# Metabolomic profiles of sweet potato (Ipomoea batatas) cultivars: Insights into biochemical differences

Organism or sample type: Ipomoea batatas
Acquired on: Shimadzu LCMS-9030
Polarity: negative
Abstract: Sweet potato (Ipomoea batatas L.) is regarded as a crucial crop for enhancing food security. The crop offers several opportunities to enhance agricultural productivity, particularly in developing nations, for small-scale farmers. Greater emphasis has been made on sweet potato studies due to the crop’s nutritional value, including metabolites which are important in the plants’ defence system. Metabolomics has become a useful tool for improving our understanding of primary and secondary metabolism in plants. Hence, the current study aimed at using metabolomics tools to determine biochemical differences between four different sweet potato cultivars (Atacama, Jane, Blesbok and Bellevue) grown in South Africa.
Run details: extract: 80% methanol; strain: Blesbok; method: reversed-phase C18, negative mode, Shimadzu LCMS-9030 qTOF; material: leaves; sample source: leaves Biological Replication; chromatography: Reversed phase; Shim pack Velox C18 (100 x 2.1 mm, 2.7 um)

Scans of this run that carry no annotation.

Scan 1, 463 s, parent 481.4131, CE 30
152.9956; 100
171.0061; 14
227.0331; 8
245.0433; 88
253.2171; 24

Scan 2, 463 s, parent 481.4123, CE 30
152.9955; 100
171.0057; 17
227.0326; 10
245.0435; 99
253.2176; 27

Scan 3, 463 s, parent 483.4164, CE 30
152.9956; 8
255.2331; 100

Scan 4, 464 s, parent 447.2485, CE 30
185.0248; 5
277.2162; 9
278.2196; 8
279.2325; 100

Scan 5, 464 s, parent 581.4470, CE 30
125.0241; 6
148.9917; 6
152.9857; 11
164.9865; 25
206.9971; 12
225.0076; 100
243.0191; 10
281.2484; 15
299.0450; 18
581.4480; 21

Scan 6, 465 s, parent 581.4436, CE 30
125.0244; 7
134.9759; 4
148.9916; 6
152.9866; 11
164.9862; 21
206.9971; 9
225.0078; 100
243.0188; 10
281.2498; 11
299.0450; 21
581.4493; 19

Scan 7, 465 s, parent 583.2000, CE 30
125.0243; 13
150.9797; 14
164.9857; 22
166.9821; 22
172.9568; 20
178.8840; 16
192.9017; 14
206.9162; 20
225.0081; 45
226.0087; 19
227.0066; 100
235.9164; 13
236.9264; 65
279.2320; 16
301.0428; 22
475.1537; 19
492.1602; 21
583.2005; 62

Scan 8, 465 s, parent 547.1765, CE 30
347.2599; 7
379.2861; 100

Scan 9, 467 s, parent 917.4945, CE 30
279.2337; 78
447.2531; 100
481.2574; 3
483.2758; 8
917.4950; 54

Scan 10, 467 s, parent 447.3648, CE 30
279.2332; 100

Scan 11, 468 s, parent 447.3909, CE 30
279.2333; 100

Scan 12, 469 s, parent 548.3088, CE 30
164.9045; 18
165.9046; 9
167.0113; 5
178.8838; 12
178.9205; 5
179.8838; 8
193.9078; 19
194.9125; 17
195.9161; 5
210.9109; 6
249.9341; 6
250.9393; 8
267.9426; 7
348.2636; 4
379.2877; 16
380.2893; 100
500.1607; 4
530.1712; 5

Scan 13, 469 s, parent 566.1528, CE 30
155.9521; 4
163.8972; 15
164.9055; 5
177.9119; 27
193.9076; 100
194.9131; 11
217.9071; 7
219.9242; 5
235.9183; 10
249.9355; 22
250.9418; 8
279.2332; 10
280.2357; 4
281.2491; 9
441.1493; 15
530.1758; 38

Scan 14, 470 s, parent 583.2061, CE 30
100.9333; 8
152.9950; 13
164.9057; 9
179.8914; 5
185.0252; 5
206.9166; 9
225.0090; 10
226.0105; 5
227.0056; 22
236.9269; 11
252.9243; 5
279.2096; 4
279.2332; 100
287.2368; 7
447.2525; 38
475.1567; 12
492.1599; 11
583.1982; 32

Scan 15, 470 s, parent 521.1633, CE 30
110.9844; 20
116.9280; 25
164.9042; 95
177.9127; 13
178.8846; 96
178.9196; 49
179.8909; 16
180.9004; 24
193.9077; 92
194.9146; 52
206.9156; 21
235.9174; 14
236.9268; 36
250.9420; 100
252.9197; 17
266.9377; 22
447.2540; 22
521.1656; 38

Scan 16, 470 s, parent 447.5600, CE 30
279.2332; 100

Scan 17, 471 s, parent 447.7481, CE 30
279.2331; 40
280.2366; 100

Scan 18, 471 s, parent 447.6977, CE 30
279.2333; 100
279.3360; 5
280.2366; 34

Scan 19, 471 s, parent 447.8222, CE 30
279.2333; 25
280.2366; 100

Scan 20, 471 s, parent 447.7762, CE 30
279.2331; 27
280.2366; 100

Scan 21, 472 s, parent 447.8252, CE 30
279.2333; 25
280.2366; 100

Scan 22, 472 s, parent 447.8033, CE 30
279.2332; 29
280.2366; 100

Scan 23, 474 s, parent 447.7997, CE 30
279.2331; 28
280.2366; 100

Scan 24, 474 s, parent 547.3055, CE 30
110.9852; 9
164.9048; 37
167.0109; 11
178.8843; 36
178.9208; 10
193.9077; 32
194.9156; 26
206.9163; 5
210.9105; 12
249.9344; 8
250.9421; 9
266.9362; 16
267.9449; 8
279.2337; 7
347.2606; 9
379.2861; 100
511.1560; 6
529.1680; 6

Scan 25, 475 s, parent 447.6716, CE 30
279.2333; 100
280.2364; 12

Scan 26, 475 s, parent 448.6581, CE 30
279.2328; 26
280.2365; 100
280.3468; 3
281.2391; 7

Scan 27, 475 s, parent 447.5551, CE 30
279.2333; 100

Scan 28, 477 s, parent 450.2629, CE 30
279.2332; 17
280.2363; 100
281.2393; 47
282.2414; 95

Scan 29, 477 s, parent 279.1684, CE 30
279.2318; 100

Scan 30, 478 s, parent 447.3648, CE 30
279.2333; 100
